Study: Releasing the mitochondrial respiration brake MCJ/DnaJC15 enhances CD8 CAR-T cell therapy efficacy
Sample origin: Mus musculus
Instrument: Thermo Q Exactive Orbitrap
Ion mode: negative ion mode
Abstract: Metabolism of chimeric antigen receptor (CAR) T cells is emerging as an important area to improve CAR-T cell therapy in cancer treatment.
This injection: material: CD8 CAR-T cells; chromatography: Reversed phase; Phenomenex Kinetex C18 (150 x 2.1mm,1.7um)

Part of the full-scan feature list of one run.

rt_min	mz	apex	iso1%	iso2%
2.22	93.824	1.8e5	-	-
2.22	495.300	1.4e5	-	-
2.22	486.898	1.4e5	-	-
2.22	501.220	1.3e5	-	-
2.22	726.544	1.1e5	-	-
2.22	723.516	1.0e5	-	-
2.22	466.310	1.0e5	-	-
2.22	598.370	9.9e4	-	-
2.22	476.876	3.6e5	-	-
2.22	611.402	2.5e5	-	-
2.22	225.113	2.0e5	-	-
2.22	329.270	1.9e5	-	-
2.22	471.262	1.8e5	-	-
2.22	421.299	1.7e5	-	-
2.22	424.273	1.6e5	-	-
2.22	547.422	1.4e5	-	-
2.22	253.145	1.3e5	-	-
2.22	280.931	1.2e5	-	-
2.22	363.185	1.1e5	-	-
2.22	215.092	1.1e5	-	-
2.22	492.889	8.3e4	-	-
2.22	283.269	6.8e4	-	-
2.22	87.801	6.3e4	-	-
2.23	579.358	3.4e5	-	-
2.23	318.905	3.1e5	-	-
2.23	472.882	2.8e5	-	-
2.23	357.247	2.7e5	-	-
2.23	466.848	2.2e5	-	-
2.23	320.902	2.1e5	-	-
2.23	359.244	1.7e5	-	-
2.23	343.212	1.3e5	-	-
2.23	491.869	1.1e5	-	-
2.23	653.358	1.0e5	-	-
2.23	347.262	9.6e4	-	-
2.23	430.107	7.6e4	-	-
2.23	311.223	5.4e5	25	-
2.23	83.050	4.8e5	-	-
2.23	449.255	3.7e5	32	-
2.23	293.140	3.0e5	-	-
2.23	405.304	2.9e5	-	-
2.23	208.098	2.1e5	-	-
2.23	435.278	1.4e5	-	-
2.23	452.295	1.4e5	-	-
2.23	780.518	1.2e5	-	-
2.23	221.118	9.3e4	-	-
2.23	197.118	8.1e4	-	-
2.23	779.590	7.6e4	-	-
2.24	373.260	2.5e5	-	-
2.24	368.219	2.1e5	-	-
2.24	298.047	1.6e5	-	-
2.24	316.075	1.2e5	-	-
2.24	464.851	1.2e5	-	-
2.24	139.040	1.1e5	-	-
2.24	522.391	1.1e5	-	-
2.24	167.071	1.1e5	-	-
2.24	373.213	1.0e5	-	-
2.24	343.231	9.7e4	-	-
2.24	373.278	9.2e4	-	-
2.24	303.181	5.2e5	-	-
2.24	731.568	4.5e5	-	-
2.24	419.283	3.7e5	-	-
2.24	515.359	3.6e5	51	-
2.24	623.347	2.8e5	57	-
2.24	339.236	2.2e5	-	-
2.24	438.253	2.0e5	-	-
2.24	383.242	1.8e5	-	-
2.24	754.503	1.4e5	-	-
2.24	687.579	1.3e5	-	-
2.24	571.262	1.1e5	-	-
2.24	65.386	1.1e5	-	-
2.24	359.084	1.1e5	-	-
2.24	78.814	1.0e5	-	-
2.24	138.020	9.3e4	-	-
2.24	239.129	9.3e4	-	-
2.24	240.081	7.7e4	-	-
2.24	97.579	7.4e4	-	-
2.24	337.238	7.1e4	-	-
2.24	325.163	2.9e5	-	-
2.24	387.294	1.5e5	-	-
2.24	191.108	1.2e5	-	-
2.24	724.529	9.3e4	-	-
2.25	614.358	3.7e5	34	-
2.25	65.275	3.6e5	-	-
2.25	135.895	3.4e5	-	-
2.25	375.306	3.3e5	-	-
2.25	97.328	3.3e5	-	-
2.25	392.317	3.0e5	-	-
2.25	509.261	2.3e5	-	-
2.25	183.139	2.2e5	-	-
2.25	348.203	1.9e5	-	-
2.25	279.196	1.7e5	-	-
2.25	447.064	1.7e5	-	-
2.25	375.314	1.6e5	-	-
2.25	536.406	1.5e5	-	-
2.25	750.544	1.4e5	60	-
2.25	612.404	1.3e5	-	-
2.25	698.513	1.3e5	-	-
2.25	621.459	1.3e5	-	-
2.25	299.044	1.3e5	-	-
2.25	252.059	1.2e5	-	-
2.25	369.265	1.2e5	-	-
2.25	601.451	1.1e5	-	-
2.25	357.086	9.8e4	-	-
2.25	253.217	9.6e4	-	-
2.25	141.019	9.5e4	-	-
2.25	239.064	9.4e4	-	-
2.25	666.451	9.3e4	-	-
2.25	448.167	9.1e4	-	-
2.25	813.547	9.0e4	-	-
2.25	766.539	8.7e4	-	-
2.25	155.071	7.6e4	-	-
2.25	160.935	3.2e5	-	-
2.25	367.223	2.9e5	-	-
2.25	427.182	2.8e5	-	-
2.25	631.516	2.5e5	-	-
2.25	785.671	1.2e5	-	-
2.25	333.207	1.1e5	-	-
2.25	161.046	1.1e5	-	-
2.25	99.045	8.5e4	-	-
2.25	181.087	8.4e4	-	-
2.25	256.200	7.7e4	-	-
2.26	501.220	1.3e5	-	-
2.26	349.055	1.1e5	-	-
2.26	516.391	8.8e4	-	-
2.26	237.150	8.6e4	-	-
2.26	611.037	8.5e4	-	-
2.26	352.234	6.0e5	16	40
2.26	339.179	2.7e5	-	-
2.26	392.284	1.6e5	-	-
2.26	93.824	1.5e5	-	-
2.26	66.010	9.5e4	-	-
2.27	597.368	3.1e5	-	-
2.27	665.449	3.0e5	-	-
2.27	343.267	2.6e5	-	-
2.27	732.571	2.2e5	-	-
2.27	325.239	2.0e5	-	-
2.27	307.200	1.8e5	-	-
2.27	641.358	1.2e5	-	-
2.27	146.966	1.1e5	-	-
2.27	213.186	1.1e5	-	-
2.27	395.239	1.1e5	-	-
2.27	590.472	1.1e5	-	-
2.27	542.301	1.0e5	-	-
2.27	699.518	9.8e4	-	-
2.27	173.118	8.9e4	-	-
2.27	497.261	1.4e5	-	-
2.27	137.892	1.3e5	-	-
2.27	222.125	1.0e5	-	-
2.27	418.108	1.0e5	-	-
2.27	538.377	9.7e4	-	-
2.27	213.150	7.0e4	-	-
2.27	683.476	6.7e4	-	-
2.27	381.063	6.3e4	-	-
2.28	389.330	3.0e5	-	-
2.28	378.301	1.7e5	-	-
2.28	459.118	1.4e5	-	-
2.28	281.249	1.4e5	-	-
2.28	327.180	1.2e5	-	-
2.28	185.118	9.4e4	-	-
2.28	145.051	9.3e4	-	-
2.28	784.513	9.1e4	-	-
2.28	429.108	3.2e5	26	-
2.28	453.085	2.6e5	-	-
2.28	559.385	2.4e5	32	-
2.28	611.384	2.1e5	-	-
2.28	313.181	2.0e5	-	-
2.28	383.208	1.5e5	-	-
2.28	590.268	9.7e4	-	-
2.28	522.391	9.3e4	-	-
2.28	224.032	8.8e4	-	-
2.28	742.539	8.0e4	-	-
2.28	135.044	7.3e4	-	-
2.28	172.142	3.8e5	-	-
2.28	421.148	3.7e5	-	-
2.28	417.108	3.6e5	-	-
2.28	477.344	3.4e5	-	-
2.28	443.260	1.8e5	-	-
2.28	379.066	1.3e5	-	-
2.28	818.535	1.3e5	-	-
2.28	195.051	1.3e5	-	-
2.29	383.280	2.2e5	-	-
2.29	343.249	2.1e5	-	-
2.29	455.082	1.4e5	-	-
2.29	861.550	1.3e5	-	-
2.29	368.193	1.1e5	-	-
2.29	237.092	6.8e4	-	-
2.29	729.178	9.4e4	-	-
2.29	359.244	7.7e4	-	-
2.30	339.254	2.3e5	-	-
2.30	702.596	6.3e4	-	-
2.30	357.228	3.2e5	27	-
2.30	349.215	2.4e5	-	-
2.30	748.523	1.9e5	-	-
2.30	480.104	1.6e5	-	-
2.30	306.179	1.5e5	-	-
2.30	463.270	1.5e5	-	-
2.30	707.493	1.2e5	-	-
2.30	151.040	1.0e5	-	-
2.30	803.564	9.9e4	-	-
2.30	431.105	6.6e4	-	-
2.31	160.038	1.1e5	-	-
2.31	687.524	7.8e4	-	-
2.31	589.336	1.8e5	-	-
2.31	887.562	1.4e5	-	-
2.31	381.260	1.4e5	-	-
2.31	257.103	1.1e5	-	-
2.31	417.172	1.0e5	-	-
2.32	305.176	5.2e5	-	-
2.32	445.239	4.0e5	-	-
2.32	759.545	2.6e5	-	-
2.32	465.226	2.4e5	-	-
2.32	328.258	2.4e5	-	-
2.32	267.197	2.2e5	-	-
2.32	377.197	2.1e5	-	-
2.32	125.024	2.0e5	-	-
2.32	399.252	1.9e5	-	-
2.32	534.354	1.5e5	-	-
2.32	405.286	1.4e5	-	-
2.32	366.168	1.4e5	-	-
2.32	492.245	1.4e5	-	-
2.32	491.191	1.4e5	-	-
2.32	241.108	1.2e5	-	-
2.32	515.235	1.1e5	-	-
2.32	287.223	1.0e5	-	-
2.32	375.314	1.0e5	-	-
2.32	433.281	1.0e5	-	-
2.32	181.051	9.1e4	-	-
2.32	167.036	8.7e4	-	-
2.32	341.196	8.6e4	-	-
2.32	213.015	8.5e4	-	-
2.32	157.051	8.4e4	-	-
2.32	267.144	7.7e4	-	-
2.32	819.594	6.5e4	-	-
2.32	475.291	3.1e5	-	-
2.32	411.234	2.1e5	-	-
2.32	461.276	2.0e5	-	-
2.32	278.188	1.2e5	-	-
2.32	601.523	1.1e5	-	-
2.32	612.385	8.8e4	-	-
2.32	155.071	8.3e4	-	-
2.32	259.119	8.2e4	-	-
2.33	525.201	1.1e5	-	-
2.33	227.129	1.0e5	-	-
2.33	415.270	9.4e4	-	-
2.33	590.338	7.6e4	-	-
2.33	760.548	8.0e4	-	-
2.33	719.149	1.8e5	-	-
2.33	97.030	1.6e5	-	-
2.33	277.145	1.3e5	-	-
2.33	141.019	8.9e4	-	-
2.33	243.160	8.5e4	-	-
2.33	137.941	8.4e4	-	-
2.33	283.068	8.3e4	-	-
2.33	369.267	8.2e4	-	-
2.33	229.181	7.9e4	-	-
2.33	618.485	7.8e4	-	-
2.33	167.071	7.5e4	-	-
2.33	225.222	6.3e4	-	-
2.33	112.999	6.3e4	-	-
2.33	699.520	6.1e4	-	-
2.34	197.155	3.6e5	-	-
2.34	319.228	3.5e5	26	-
2.34	747.519	3.2e5	-	-
2.34	599.508	2.4e5	40	-
2.34	379.244	1.9e5	-	-
2.34	429.213	1.3e5	-	-
2.34	161.046	1.0e5	-	-
2.34	779.506	8.5e4	-	-
2.34	167.037	7.3e4	-	-
2.34	253.181	6.8e4	-	-
2.34	273.134	5.9e4	-	-
2.34	389.296	5.5e5	-	-
2.34	344.175	2.7e5	-	-
2.34	451.247	1.6e5	-	-
2.34	561.438	1.5e5	-	-
2.34	527.450	1.5e5	-	-
2.34	371.280	1.4e5	-	-
2.34	345.168	1.3e5	-	-
2.34	575.417	1.2e5	-	-
2.34	390.329	1.1e5	-	-
2.34	412.171	1.1e5	-	-
2.34	93.824	9.4e4	-	-
2.34	327.218	8.1e4	-	-
2.34	565.245	7.3e4	-	-
2.34	469.293	6.2e4	-	-
2.35	84.951	1.5e5	-	-
2.35	72.017	1.2e5	-	-
2.35	75.009	6.0e4	-	-
2.35	551.363	9.7e4	-	-
2.35	720.150	8.9e4	-	-
2.35	653.358	7.9e4	-	-
2.35	207.012	7.7e4	-	-
2.35	746.168	6.5e4	-	-
2.36	461.312	3.3e5	34	-
2.36	627.539	2.4e5	-	-
2.36	447.296	1.7e5	-	-
2.36	293.212	1.2e5	-	-
2.36	412.173	9.2e4	-	-
2.36	485.349	7.2e4	-	-
2.36	212.999	6.0e4	-	-
2.36	401.141	2.8e5	-	-
2.36	185.075	2.2e5	-	-
2.36	233.155	1.9e5	-	-
2.36	355.285	1.7e5	-	-
2.36	563.248	1.6e5	-	-
2.36	420.153	1.5e5	-	-
2.36	721.147	1.5e5	58	-
2.36	234.976	1.5e5	-	-
2.36	342.273	1.3e5	-	-
2.36	131.071	1.0e5	-	-
2.36	715.464	9.6e4	-	-
2.36	99.045	7.3e4	-	-
2.36	562.440	6.3e4	-	-
2.36	183.066	5.4e4	-	-
2.37	515.450	3.9e5	44	-
2.37	437.268	1.7e5	-	-
2.37	149.010	1.7e5	-	-
2.37	491.359	1.4e5	-	-
2.37	179.035	1.4e5	-	-
2.37	341.233	9.6e4	-	-
2.37	281.212	8.7e4	-	-
2.37	590.472	6.7e4	-	-
2.37	97.066	6.4e4	-	-
2.37	255.088	1.8e5	-	-
2.37	603.448	8.6e4	-	-
2.37	86.000	7.1e4	-	-
2.37	700.528	6.0e4	-	-
2.37	166.040	1.8e5	-	-
2.37	167.038	1.5e5	-	-
2.37	734.534	1.2e5	-	-
2.37	425.071	1.2e5	-	-
2.37	628.542	1.1e5	-	-
2.37	116.932	1.0e5	-	-
2.37	333.220	9.0e4	-	-
2.37	249.153	8.8e4	-	-
2.37	240.081	8.6e4	-	-
2.37	145.087	7.0e4	-	-
2.37	239.092	6.5e4	-	-
2.38	441.263	3.7e5	30	-
2.38	293.180	2.8e5	-	-
2.38	426.187	2.5e5	-	-
2.38	103.040	2.1e5	-	-
2.38	356.088	1.3e5	-	-
2.38	68.996	1.3e5	-	-
2.38	110.976	1.3e5	-	-
2.38	757.657	1.0e5	-	-
2.38	817.579	7.8e4	-	-
2.38	443.196	7.8e4	-	-
2.38	229.145	7.3e4	-	-
2.38	371.244	3.3e5	22	-
2.38	423.074	2.7e5	-	-
2.38	527.103	1.9e5	-	-
2.38	413.231	8.9e4	-	-
2.38	321.244	8.2e4	-	-
2.38	281.139	7.9e4	-	-
2.38	393.062	7.8e4	-	-
2.38	252.059	7.1e4	-	-
2.38	659.547	6.8e4	-	-
2.39	397.254	4.0e5	23	-
2.39	98.949	3.8e5	-	-
2.39	701.539	3.6e5	57	-
2.39	344.170	1.2e5	-	-
2.39	845.636	1.1e5	-	-
2.39	166.044	1.0e5	-	-
2.39	466.310	9.7e4	-	-
2.39	453.085	8.4e4	-	-
2.39	477.286	8.1e4	-	-
2.39	312.172	4.1e5	-	-
2.39	285.244	2.4e5	-	-
2.39	357.086	1.3e5	-	-
2.39	512.290	1.1e5	-	-
2.39	505.375	1.0e5	-	-
2.39	575.417	9.5e4	-	-
2.39	529.100	9.3e4	-	-
2.39	93.824	9.2e4	-	-
2.39	245.103	9.1e4	-	-
2.39	438.253	8.9e4	-	-
2.39	343.285	7.3e4	-	-
2.39	112.052	5.4e4	-	-
2.40	180.034	3.2e5	-	-
2.40	181.051	1.0e5	-	-
2.40	213.150	8.5e4	-	-
2.40	82.954	4.3e5	-	-
2.40	391.066	1.9e5	-	-
2.40	160.038	8.3e4	-	-
2.40	887.561	6.4e4	-	-
2.41	305.176	4.6e5	20	-
2.41	587.339	4.1e5	-	-
2.41	533.352	3.5e5	-	-
2.41	342.173	3.3e5	-	-
2.41	283.228	2.7e5	-	-
2.41	340.203	2.2e5	-	-
2.41	617.482	1.9e5	-	-
2.41	396.216	1.5e5	-	-
2.41	677.449	1.4e5	65	-
2.41	407.221	1.4e5	-	-
2.41	403.138	1.3e5	-	-
2.41	429.244	8.1e4	-	-
2.41	788.540	7.5e4	-	-
2.41	197.082	6.9e4	-	-
